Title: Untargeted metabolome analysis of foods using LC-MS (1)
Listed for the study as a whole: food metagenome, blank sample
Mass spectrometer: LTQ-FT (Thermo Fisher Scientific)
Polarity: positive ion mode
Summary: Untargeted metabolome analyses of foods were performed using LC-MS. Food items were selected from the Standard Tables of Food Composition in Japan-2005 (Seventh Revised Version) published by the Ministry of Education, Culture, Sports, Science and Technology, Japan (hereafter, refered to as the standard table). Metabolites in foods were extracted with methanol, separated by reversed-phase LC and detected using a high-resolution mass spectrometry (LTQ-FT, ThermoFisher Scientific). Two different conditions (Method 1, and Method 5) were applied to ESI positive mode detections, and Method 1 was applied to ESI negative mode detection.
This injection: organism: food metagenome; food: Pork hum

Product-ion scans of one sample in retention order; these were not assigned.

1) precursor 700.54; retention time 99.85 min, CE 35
647.30 [1000], 507.51 [870], 682.65 [378], 681.56 [371], 389.34 [351],
651.18 [345], 629.70 [340], 547.48 [278], 665.20 [277], 683.41 [231],
615.74 [218], 614.55 [189], 663.67 [188], 628.49 [186], 481.35 [175],
317.18 [175], 668.62 [175], 571.31 [173], 253.77 [168], 350.41 [167],
391.35 [147], 309.39 [146], 577.49 [144], 657.09 [144], 553.39 [143],
573.55 [143], 620.37 [124], 587.63 [123]

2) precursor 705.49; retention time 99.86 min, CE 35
409.43 [1000], 353.34 [688], 547.59 [455], 687.62 [308], 375.24 [243],
605.41 [234], 604.41 [100], 335.37 [95], 410.45 [75], 391.41 [70],
565.83 [68], 319.46 [65], 548.31 [64], 490.61 [57], 354.49 [55],
590.54 [52], 606.50 [52], 352.22 [38], 593.84 [37], 591.55 [37],
320.28 [36], 478.55 [30], 396.59 [29], 688.62 [29], 337.17 [28],
546.58 [27], 392.41 [23], 559.81 [23]

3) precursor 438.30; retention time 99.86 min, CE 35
420.27 [1000], 284.35 [250], 266.40 [34], 395.10 [26]

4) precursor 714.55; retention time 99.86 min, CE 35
547.38 [1000], 629.57 [752], 507.38 [672], 647.57 [657], 529.60 [385],
353.28 [296], 665.36 [112], 351.31 [109], 279.35 [97], 505.57 [93],
646.66 [89], 489.42 [80], 565.43 [68], 696.41 [67], 517.44 [64],
523.44 [56], 611.58 [53], 697.50 [47], 277.24 [46], 525.37 [45],
528.44 [43], 227.15 [42], 269.12 [42], 278.73 [42], 491.15 [40],
506.25 [38], 335.12 [38], 419.44 [37]

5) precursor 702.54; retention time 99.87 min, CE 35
603.40 [1000], 335.30 [996], 685.30 [841], 589.58 [792], 391.24 [747],
577.34 [696], 433.42 [518], 615.64 [450], 389.36 [439], 353.37 [433],
585.39 [371], 563.37 [342], 644.63 [324], 393.37 [317], 206.23 [312],
333.39 [283], 545.48 [271], 631.64 [262], 674.47 [252], 683.47 [235],
452.80 [234], 392.57 [201], 517.65 [198], 627.84 [194], 583.64 [192],
573.62 [191], 525.23 [186], 575.00 [172]

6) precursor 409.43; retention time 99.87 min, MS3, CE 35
353.27 [1000], 251.36 [59], 165.86 [48]

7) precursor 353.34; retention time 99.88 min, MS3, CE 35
235.17 [1000], 195.02 [205]

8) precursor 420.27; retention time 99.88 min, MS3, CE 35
266.32 [1000]

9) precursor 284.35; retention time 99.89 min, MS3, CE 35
266.47 [1000], 240.26 [100], 163.58 [88], 97.98 [56], 108.89 [39]

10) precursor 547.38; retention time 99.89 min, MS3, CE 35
529.41 [1000], 232.95 [715], 149.42 [413], 427.31 [402], 362.76 [343],
511.45 [325], 453.20 [287], 437.52 [196], 473.52 [111], 431.50 [72],
519.44 [64]

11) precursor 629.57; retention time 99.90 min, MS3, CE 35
611.53 [1000], 277.19 [317], 283.47 [217], 313.07 [202], 467.65 [188],
555.68 [165], 513.73 [126], 325.14 [126], 475.47 [120], 379.58 [116],
515.78 [109], 387.25 [107], 529.43 [102], 241.21 [96], 537.69 [89],
369.26 [79], 333.46 [78], 587.40 [77], 573.50 [75], 215.06 [73],
213.15 [71], 593.38 [69], 243.11 [62], 509.60 [60], 626.56 [49],
629.94 [47], 342.22 [25], 391.10 [23]

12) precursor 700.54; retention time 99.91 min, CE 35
682.99 [1000], 647.23 [723], 507.43 [602], 683.68 [530], 389.28 [430],
439.49 [381], 681.59 [362], 665.48 [355], 335.34 [352], 489.63 [327],
615.61 [318], 643.27 [269], 629.46 [250], 601.44 [243], 559.53 [206],
664.60 [203], 337.38 [199], 565.31 [160], 531.32 [159], 549.25 [157],
407.09 [136], 282.78 [135], 561.73 [135], 405.21 [122], 647.94 [116],
547.28 [116], 525.20 [109], 557.63 [107]

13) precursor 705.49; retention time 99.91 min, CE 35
409.36 [1000], 353.27 [748], 547.46 [285], 605.58 [242], 319.22 [211],
687.61 [145], 576.42 [144], 604.51 [116], 548.59 [116], 589.55 [78],
375.48 [77], 686.29 [63], 591.66 [56], 592.91 [45], 499.70 [44],
575.52 [43], 644.36 [36], 564.67 [34], 688.74 [32], 333.56 [32],
537.30 [31], 410.39 [31], 461.45 [30], 338.37 [28], 392.59 [27],
336.24 [22], 590.64 [22]

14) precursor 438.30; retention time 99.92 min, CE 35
420.42 [1000], 284.38 [257], 266.41 [48], 395.27 [30]

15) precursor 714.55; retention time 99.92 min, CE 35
547.47 [1000], 507.51 [979], 647.51 [758], 629.71 [650], 351.18 [246],
529.43 [210], 489.49 [164], 525.27 [153], 629.06 [149], 696.58 [115],
505.36 [114], 611.49 [112], 353.38 [111], 697.36 [94], 665.67 [92],
506.88 [89], 377.41 [76], 565.41 [74], 501.60 [61], 275.41 [59],
555.21 [59], 467.53 [52], 438.29 [50], 459.18 [50], 383.48 [49],
519.56 [48], 295.31 [47], 602.49 [46]

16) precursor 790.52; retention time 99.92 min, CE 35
773.50 [1000], 755.55 [985], 774.33 [488], 632.42 [450], 615.54 [359],
673.28 [314], 772.54 [303], 672.41 [292], 736.81 [291], 491.62 [222],
633.45 [202], 283.28 [178], 654.95 [145], 754.73 [138], 708.04 [134],
492.54 [134], 655.58 [119], 490.94 [108], 650.97 [91], 510.45 [77],
614.34 [74], 686.53 [71], 551.44 [64], 613.45 [60], 370.55 [59],
563.36 [53], 775.21 [49], 763.55 [41]

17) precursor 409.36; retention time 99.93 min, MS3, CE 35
353.31 [1000]

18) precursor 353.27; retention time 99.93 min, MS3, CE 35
269.95 [1000], 235.14 [420], 256.53 [248]

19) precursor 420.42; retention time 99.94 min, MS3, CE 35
266.31 [1000]

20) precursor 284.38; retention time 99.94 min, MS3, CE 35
266.40 [1000], 240.46 [180], 238.46 [78], 83.11 [73], 97.90 [68],
97.05 [57], 184.06 [23]

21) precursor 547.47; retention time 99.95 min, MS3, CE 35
529.52 [1000], 233.08 [203], 279.40 [162], 455.54 [107], 261.41 [95],
172.70 [93], 249.19 [65], 395.58 [58], 417.32 [58], 267.29 [57],
245.13 [53], 281.60 [36], 431.25 [21]

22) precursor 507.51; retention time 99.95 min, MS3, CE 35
279.23 [1000], 489.38 [692], 353.58 [510], 243.16 [394], 415.43 [295],
187.29 [281], 233.68 [276], 287.32 [252], 175.27 [225], 251.28 [213],
165.39 [201], 261.36 [178], 471.13 [173], 167.24 [151], 154.91 [102]

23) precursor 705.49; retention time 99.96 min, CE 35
409.44 [1000], 353.36 [644], 547.53 [380], 605.64 [307], 687.40 [278],
335.28 [149], 606.58 [103], 319.33 [89], 622.31 [85], 581.63 [75],
662.47 [72], 564.22 [55], 590.55 [54], 336.43 [47], 644.53 [46],
375.20 [43], 503.70 [42], 354.34 [41], 410.45 [37], 393.46 [35],
326.95 [34], 604.43 [33], 351.54 [31], 523.40 [28], 577.42 [28],
587.46 [26], 320.02 [26], 309.02 [25]

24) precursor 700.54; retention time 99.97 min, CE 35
683.21 [1000], 601.41 [438], 405.33 [342], 602.71 [338], 548.57 [333],
615.59 [331], 349.33 [295], 648.57 [272], 333.42 [224], 588.75 [198],
423.46 [192], 407.58 [176], 628.56 [176], 587.61 [166], 605.31 [165],
351.37 [158], 616.20 [153], 684.09 [153], 401.69 [151], 684.81 [139],
293.18 [134], 614.54 [130], 606.74 [128], 613.45 [125], 335.21 [124],
447.22 [114], 276.91 [106], 347.13 [103]

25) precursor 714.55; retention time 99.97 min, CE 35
507.34 [1000], 547.50 [953], 629.66 [911], 647.32 [702], 529.56 [528],
546.77 [252], 629.02 [204], 611.53 [167], 353.40 [166], 489.46 [156],
665.48 [107], 525.32 [102], 523.17 [95], 528.42 [92], 351.33 [87],
565.37 [86], 269.21 [71], 471.62 [62], 545.58 [60], 383.28 [56],
407.43 [53], 473.46 [49], 697.60 [49], 527.62 [49], 505.50 [48],
698.44 [47], 369.29 [46], 424.50 [44]

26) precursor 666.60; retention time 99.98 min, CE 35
648.66 [1000], 610.50 [311], 612.43 [226], 630.69 [226], 647.70 [162],
220.81 [150], 420.63 [142], 336.50 [135], 408.11 [131], 599.41 [121],
531.44 [120], 353.19 [104], 625.43 [92], 603.58 [88], 283.41 [79],
666.32 [70], 553.36 [58], 355.97 [49], 597.35 [48], 586.93 [47],
500.17 [45], 379.16 [43], 269.39 [31], 568.80 [28], 329.04 [27],
498.48 [24]

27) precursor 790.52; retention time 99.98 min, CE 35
755.50 [1000], 773.51 [915], 632.28 [779], 772.44 [548], 774.46 [525],
754.42 [475], 654.48 [206], 672.47 [205], 614.53 [190], 655.52 [171],
633.43 [159], 615.47 [143], 283.33 [125], 610.95 [94], 686.01 [93],
737.39 [91], 729.44 [82], 707.63 [79], 492.49 [58], 673.45 [57],
736.53 [49], 543.45 [40], 443.68 [37], 469.84 [37], 617.68 [34],
644.15 [34], 613.47 [32], 491.34 [31]

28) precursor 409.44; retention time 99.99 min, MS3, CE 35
353.35 [1000], 235.07 [147], 354.40 [48]

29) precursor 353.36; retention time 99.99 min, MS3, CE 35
335.39 [1000], 253.00 [884]

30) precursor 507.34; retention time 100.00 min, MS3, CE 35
261.35 [1000], 279.32 [987], 433.53 [641], 335.25 [592], 171.30 [523],
163.07 [416], 489.30 [234], 226.11 [143], 233.11 [96]
